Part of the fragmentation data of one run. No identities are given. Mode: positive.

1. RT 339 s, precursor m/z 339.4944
122.027(5);132.101(35);135.002(10);211.100(15);239.109(41);251.052(30);269.221(36);281.328(39);297.298(34);305.105(18);317.166(30);321.243(30);323.046(23);337.107(100);337.233(48);337.376(12);337.669(16)

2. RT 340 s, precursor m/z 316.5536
127.992(40);129.869(62);134.040(52);137.130(48);140.102(47);149.058(37);164.827(31);170.167(48);170.193(22);196.090(44);207.036(59);245.132(55);249.126(54);284.318(33);290.267(54);296.294(40);300.173(38);313.907(18);314.302(100);315.011(46)

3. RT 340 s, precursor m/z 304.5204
151.110(50);156.108(50);162.914(31);163.117(37);206.863(51);238.140(63);243.130(68);254.280(54);266.277(57);284.231(57);288.149(31);300.283(61);302.310(100)

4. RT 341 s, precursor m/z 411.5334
212.005(55);265.048(66);275.194(87);280.254(72);291.183(85);311.125(66);317.889(81);321.057(96);353.119(100);353.291(19);364.014(79);369.091(74);372.063(51);409.203(83);409.252(85)

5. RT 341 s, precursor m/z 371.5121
116.019(9);127.111(32);135.002(35);170.060(45);171.102(45);222.882(8);227.123(30);255.228(100);268.266(61);273.836(33);287.127(28);288.706(8);289.220(25);308.985(33);309.156(45);311.133(32);345.164(36);351.200(34);369.240(17);369.332(30)

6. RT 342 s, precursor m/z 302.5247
123.119(17);136.005(22);153.006(3);159.017(19);164.937(26);172.963(28);188.821(18);196.871(16);198.861(5);209.187(19);224.078(29);231.183(6);232.758(17);244.989(24);260.065(33);266.914(15);270.191(15);282.282(14);284.292(100);285.292(25);286.197(10)

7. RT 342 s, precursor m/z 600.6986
159.077(58);165.090(60);168.983(75);248.900(46);273.106(48);293.199(61);303.162(55);311.121(64);315.004(58);330.179(61);333.049(54);336.229(46);387.251(49);447.454(55);463.054(66);467.181(81);509.110(46);517.114(55);542.111(57);543.557(51);575.064(54);578.347(34);578.605(31);587.323(49);596.792(84);598.339(100)

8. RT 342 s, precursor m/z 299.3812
84.029(61);122.057(33);168.936(54);202.947(35);225.083(46);239.280(16);254.280(36);257.245(100);281.244(29);282.122(15);282.165(47);282.276(66);283.042(38);284.284(59);297.164(41);297.192(22);297.226(14)

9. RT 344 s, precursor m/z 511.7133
123.086(100);173.083(70);194.995(63);195.100(63);224.090(42);247.878(36);254.983(70);266.976(53);276.123(46);281.975(81);297.209(8);303.793(61);308.989(61);311.122(51);313.147(66);315.192(63);365.318(58);365.938(66);405.254(71);410.296(37);419.193(58);434.723(76);437.208(56);445.332(83);453.061(68);453.974(80);476.973(61);481.267(78);491.313(51);493.315(85);500.230(53);509.320(53)

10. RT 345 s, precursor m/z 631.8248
94.984(63);113.844(39);122.080(75);163.113(72);168.115(100);182.903(72);199.167(37);217.140(39);227.120(82);228.914(60);264.955(46);298.896(77);305.060(40);343.385(37);361.105(42);407.207(77);423.223(53);424.907(53);441.081(51);447.287(53);464.074(77);501.308(49);519.924(67);521.154(37);549.223(61);564.390(84);569.359(61);570.371(67);607.784(68);607.877(37);613.448(65);625.376(63);626.984(39);628.379(35);629.423(81)

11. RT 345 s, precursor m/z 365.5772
129.903(77);129.951(77);131.076(86);143.102(33);150.971(67);195.020(58);196.972(58);231.949(39);271.918(42);312.173(100);318.077(65);323.153(74);324.124(74);329.165(49);343.127(56);345.054(21);345.250(46)

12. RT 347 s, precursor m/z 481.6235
198.102(64);199.165(62);199.184(55);207.176(56);211.057(61);212.945(62);234.931(75);253.958(52);285.162(86);289.892(70);317.131(73);325.871(62);336.355(44);340.101(45);340.292(80);340.362(77);376.174(53);390.811(70);390.976(56);399.945(53);415.726(55);415.986(62);416.436(52);439.103(56);443.986(34);445.144(44);446.290(55);447.784(66);462.280(55);474.088(100);478.291(61);478.761(66);479.096(56);479.227(53);479.266(52);479.811(73)

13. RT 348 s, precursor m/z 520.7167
125.883(70);133.086(80);137.102(63);162.932(63);166.053(78);184.074(73);185.073(55);189.038(83);223.091(59);250.186(53);256.963(67);287.933(52);319.211(61);338.269(63);357.929(55);359.221(77);391.169(52);431.110(58);438.953(64);447.081(63);476.930(70);480.473(63);481.254(53);483.299(58);485.326(53);495.286(69);500.262(53);502.351(78);503.699(52);505.276(73);505.343(67);509.498(78);517.627(73);518.138(48);518.890(77);519.062(100)

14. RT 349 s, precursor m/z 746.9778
133.088(47);140.070(46);198.977(54);228.123(47);257.148(47);295.203(63);297.186(52);325.207(67);351.984(61);367.191(57);440.939(49);517.283(64);541.302(49);597.304(53);610.819(81);619.147(54);633.302(93);685.431(54);687.495(48);689.473(51);706.868(59);713.639(58);715.921(47);718.121(53);731.452(53);733.854(83);734.372(69);743.962(73);744.325(51);744.441(52);744.760(53);744.928(100);745.071(69);745.379(47);745.419(58);745.463(53)

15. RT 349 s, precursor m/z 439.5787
194.007(65);199.176(75);213.123(62);216.938(82);227.057(51);236.119(69);259.225(58);273.103(95);288.930(65);325.149(65);337.106(87);338.159(69);346.041(49);350.929(55);382.817(84);392.259(65);396.202(89);397.188(73);398.164(42);398.883(71);417.094(45);433.886(27);437.231(100);437.268(35);437.739(93)

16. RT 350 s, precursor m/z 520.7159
104.106(43);112.958(96);115.865(100);145.101(39);163.074(74);165.090(70);176.032(48);195.089(61);227.192(35);228.212(93);262.186(56);304.747(26);304.840(93);305.289(43);312.168(48);313.900(83);315.043(56);321.121(54);335.234(54);353.111(52);363.202(54);379.219(61);427.016(57);429.116(54);433.152(69);436.109(52);446.213(37);463.164(50);475.925(80);491.272(74);491.943(100);501.257(91);503.313(46);517.371(65);517.964(85);518.318(91)

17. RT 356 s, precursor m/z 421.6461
96.956(74);133.102(38);143.014(68);181.011(64);182.118(79);198.915(57);201.005(92);220.927(64);222.793(51);223.129(83);227.216(66);245.781(62);273.100(55);275.155(62);296.205(77);337.095(74);341.956(57);357.203(92);366.189(74);373.916(72);412.010(49);418.924(45);419.266(49);419.748(100)

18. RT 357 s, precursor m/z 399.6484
296.293(100);297.296(21);298.301(5)

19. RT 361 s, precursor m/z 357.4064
116.859(23);185.130(30);194.046(25);248.029(32);260.017(26);264.240(21);273.912(29);278.080(21);278.196(33);283.946(24);287.056(28);289.136(28);295.791(21);296.290(41);297.093(32);297.305(37);298.851(34);298.951(19);300.991(26);314.186(68);315.174(34);315.305(32);316.203(30);317.099(45);319.128(24);320.057(29);326.333(41);332.196(27);333.209(33);337.267(35);339.250(24);339.279(57);339.341(20);341.169(30);355.150(100);355.362(28)

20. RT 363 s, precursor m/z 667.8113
133.083(14);227.201(20);228.189(19);231.101(24);283.256(16);301.132(18);325.074(17);340.890(21);355.151(100);356.158(33);357.191(17);367.149(19);393.205(16);394.319(14);436.268(21);436.467(23);439.273(15);476.803(17);510.176(18);574.732(17);586.028(21);586.390(21);590.163(18);604.082(16);636.394(17);636.876(16);637.298(19);643.364(17);644.914(19);645.223(25);654.188(18);665.098(20);665.386(25);665.882(25)

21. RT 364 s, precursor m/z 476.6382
133.091(62);158.962(69);177.111(89);191.786(69);217.874(84);229.927(61);257.122(72);289.170(67);302.194(100);315.256(77);349.135(62);350.363(48);362.047(67);367.142(47);384.231(55);392.153(47);394.248(64);398.149(53);410.169(58);412.754(55);415.150(70);420.143(69);433.186(61);433.230(52);435.172(56);444.254(84);461.314(61);473.287(73);474.321(53);474.782(67)

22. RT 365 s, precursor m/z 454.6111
199.125(66);216.104(72);221.137(93);228.965(56);234.145(66);263.103(46);277.169(51);286.770(20);317.029(28);324.221(39);324.722(52);337.041(62);339.262(52);389.243(82);394.082(84);395.007(42);396.840(45);399.269(62);412.221(93);413.106(48);418.184(37);431.164(21);434.790(56);434.819(18);443.483(45);444.250(100);451.327(28)

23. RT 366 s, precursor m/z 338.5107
167.108(88);190.856(39);195.109(45);224.040(49);237.117(82);241.085(96);241.280(73);251.740(59);276.110(80);335.844(47);336.979(100)

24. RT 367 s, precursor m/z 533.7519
144.075(72);149.095(91);175.147(84);211.097(51);215.111(89);221.131(86);226.157(56);273.999(61);280.159(56);307.771(72);352.695(46);382.973(75);398.928(44);408.892(60);415.277(61);435.472(28);443.145(75);444.188(58);450.787(75);457.307(44);468.332(53);472.267(75);475.329(47);486.015(33);491.293(100);491.324(51);496.089(65);502.968(86);513.292(70);517.293(93);519.295(75);520.343(54);526.611(40);531.301(61);531.365(54);531.452(42)

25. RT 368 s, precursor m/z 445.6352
166.130(73);214.001(62);229.984(71);259.120(85);291.160(65);316.987(27);317.203(79);335.990(62);336.041(85);344.283(73);351.247(81);353.020(56);365.136(67);366.834(92);374.987(60);378.908(75);383.164(71);387.115(60);387.151(52);388.131(62);390.324(69);395.443(65);398.884(60);399.258(79);404.659(90);407.951(81);408.204(79);415.313(85);415.820(85);421.438(100);427.315(75);432.078(67);435.414(54);443.332(63);443.355(69);443.438(29)

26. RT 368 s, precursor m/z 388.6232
87.979(68);97.031(61);132.023(58);132.104(76);147.047(35);150.109(49);193.061(45);222.097(38);229.915(32);239.063(67);255.225(53);282.224(14);283.266(100);283.750(38);283.941(23);284.276(59);285.273(56);291.126(83);296.288(62);311.759(39);312.226(35);312.254(41);312.729(14);319.130(59);320.656(36);323.262(29);330.253(50);332.350(52);338.189(73);367.169(64);372.311(50);377.198(61);386.266(56)

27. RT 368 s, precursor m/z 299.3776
167.145(22);171.098(84);216.813(100);226.980(70);257.241(78);259.002(92);281.983(58)

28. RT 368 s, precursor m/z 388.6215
114.087(49);132.103(44);132.122(81);139.006(59);225.150(37);226.094(46);256.259(45);263.071(36);263.094(31);274.223(36);283.262(100);284.259(52);295.686(20);296.693(59);297.296(49);299.014(38);347.187(43);349.184(43);368.081(31);386.290(33)

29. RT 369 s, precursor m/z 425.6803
109.116(17);120.142(15);153.125(8);227.190(15);231.178(15);233.975(17);249.024(12);260.044(10);273.150(13);283.907(19);284.176(11);296.237(19);300.333(12);307.261(15);314.999(13);322.115(16);322.269(14);322.311(100);322.933(11);323.309(65);339.160(17);341.115(12);357.147(12);361.341(14);365.145(10);366.130(13);367.150(12);367.871(10);369.055(10);375.168(12);380.234(9);383.020(9);383.266(15);385.200(27);405.195(22);423.331(12)

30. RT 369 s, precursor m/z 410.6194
127.006(57);135.005(98);145.037(49);164.891(32);165.055(23);212.229(68);226.785(75);229.164(55);234.926(70);270.022(62);276.217(81);278.128(92);282.284(83);318.863(58);321.715(13);327.821(34);335.910(43);349.270(72);368.184(28);371.152(51);373.256(74);379.191(100);388.981(40);406.851(45)

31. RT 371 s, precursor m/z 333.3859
120.094(100);173.210(49);229.207(79);243.811(70);267.192(56);291.106(35);313.930(97);320.360(23);330.398(32);331.092(82);331.234(61)

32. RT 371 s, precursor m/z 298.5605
124.948(44);141.077(61);157.027(36);167.075(40);174.159(53);209.185(33);227.928(39);238.922(66);239.237(62);251.242(40);251.264(9);257.244(100);258.260(53);268.188(11);282.107(47);296.288(52)

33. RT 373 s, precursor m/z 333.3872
108.856(41);135.007(91);151.828(34);181.087(88);211.936(59);239.263(79);240.992(78);248.180(100);260.075(34);270.974(67);275.307(88);290.980(59);293.064(69);294.250(85);331.175(47);331.215(41)

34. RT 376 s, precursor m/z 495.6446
134.996(20);160.053(30);179.226(32);223.264(28);227.200(100);230.108(21);241.018(38);245.183(25);259.079(27);294.091(22);297.241(31);299.024(21);299.234(33);327.205(25);329.173(26);330.185(33);331.210(20);335.221(38);366.137(33);367.040(20);372.080(28);377.194(24);411.152(23);429.753(32);431.161(26);434.937(22);437.251(32);451.751(35);461.290(32);467.674(32);480.304(22);486.292(26);492.467(27);492.814(20);493.327(67);493.810(35)

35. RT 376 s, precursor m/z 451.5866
95.091(28);133.089(34);133.900(26);177.101(17);225.152(14);227.201(51);228.208(23);251.182(21);256.052(16);258.925(22);285.159(22);313.208(16);314.992(28);315.225(22);323.216(20);348.181(23);350.196(22);365.136(17);365.164(28);372.157(23);393.017(28);395.261(18);409.132(22);411.132(25);411.301(15);424.667(39);427.155(28);429.151(26);429.188(18);431.124(25);449.289(100)

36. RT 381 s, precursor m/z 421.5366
167.106(22);172.169(8);184.071(21);209.177(16);209.255(19);246.975(20);284.166(22);285.940(14);286.946(11);288.935(17);307.195(15);314.851(19);324.011(8);329.304(19);341.268(100);341.303(18);341.314(21);342.265(15);342.422(8);365.125(14);366.130(16);372.972(11);373.190(12);383.336(19);387.269(16);418.055(14)

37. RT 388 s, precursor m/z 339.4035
111.080(64);135.005(89);142.936(71);189.172(95);198.881(80);211.065(95);244.993(71);254.104(79);279.153(87);279.210(34);289.688(9);292.884(32);299.227(30);300.126(50);301.137(95);303.232(48);324.332(77);337.107(100)

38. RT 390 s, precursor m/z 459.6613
135.000(26);190.120(26);250.967(17);252.897(13);264.955(22);274.140(22);275.294(18);309.913(24);311.203(28);333.137(20);348.667(24);357.263(20);367.237(33);370.152(19);371.155(15);371.201(22);375.160(25);383.849(19);398.109(19);402.148(16);414.328(15);417.330(11);419.230(15);430.272(22);445.009(13);450.322(16);456.951(31);457.276(100);457.378(19)

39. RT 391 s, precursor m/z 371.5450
93.965(46);114.980(94);138.876(26);138.935(44);145.111(74);165.024(76);170.071(91);207.130(61);214.131(89);217.003(69);227.976(46);238.162(93);258.035(63);277.089(87);288.917(63);301.151(67);301.209(74);302.145(94);310.306(65);314.928(41);327.989(78);330.187(50);336.792(31);339.305(89);355.288(31);369.211(52);369.280(100);369.306(43)

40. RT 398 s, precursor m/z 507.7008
108.947(58);127.044(50);133.177(54);134.095(58);155.070(64);171.063(50);177.107(53);178.115(49);210.114(58);243.113(54);261.767(62);265.719(69);287.143(58);289.159(47);302.126(57);312.182(78);333.175(54);335.150(69);373.207(61);384.163(92);421.216(100);425.168(57);433.209(72);435.224(50);448.704(49);459.276(58);479.294(76);479.882(76);480.868(47);485.958(89);486.306(71);496.316(46);497.691(47);504.800(83);505.342(54);505.430(62)

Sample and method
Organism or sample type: Homo sapiens
Mass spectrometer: maXis
Preparation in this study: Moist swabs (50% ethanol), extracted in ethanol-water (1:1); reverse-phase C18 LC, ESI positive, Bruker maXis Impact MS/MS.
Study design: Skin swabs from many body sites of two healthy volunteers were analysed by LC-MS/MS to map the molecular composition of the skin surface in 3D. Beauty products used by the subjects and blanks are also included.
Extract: ethanol-water (1:1)
Material: skin swab
Clinical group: healthy
Method: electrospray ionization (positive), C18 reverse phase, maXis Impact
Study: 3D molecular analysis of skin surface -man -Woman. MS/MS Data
